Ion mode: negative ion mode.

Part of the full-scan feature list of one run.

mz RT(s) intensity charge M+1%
239.004 522 1.8e5 - -
142.051 522 1.7e5 - -
341.020 522 1.6e5 - -
157.051 522 1.5e5 - -
315.021 522 1.1e5 - -
319.068 522 9.7e4 - -
358.016 522 8.2e4 - -
276.073 522 7.0e4 - -
318.037 522 6.9e4 - -
344.056 522 6.1e4 - -
487.040 522 5.8e4 - -
392.134 523 2.0e5 - -
322.059 523 1.1e5 - -
329.016 523 1.1e5 - -
123.062 523 2.7e5 - -
350.054 523 2.6e5 - -
209.990 523 1.8e5 - -
227.202 523 1.7e5 - -
88.012 523 1.5e5 - -
277.145 523 1.1e5 - -
226.939 523 8.7e4 - -
357.032 523 8.1e4 - -
318.047 523 8.0e4 - -
254.970 523 7.8e4 - -
331.045 523 6.8e4 - -
394.977 523 6.7e4 - -
344.079 523 6.5e4 - -
467.086 523 6.3e4 - -
277.934 523 6.1e4 - -
326.045 523 4.9e4 - -
357.057 523 4.7e4 - -
448.123 525 1.3e5 - -
279.182 525 7.6e4 - -
242.080 525 4.3e5 - -
323.063 525 3.9e5 1 13
345.076 525 3.9e5 1 22
336.047 525 3.8e5 - -
154.062 525 3.5e5 - -
166.055 525 2.9e5 - -
160.025 525 2.5e5 - -
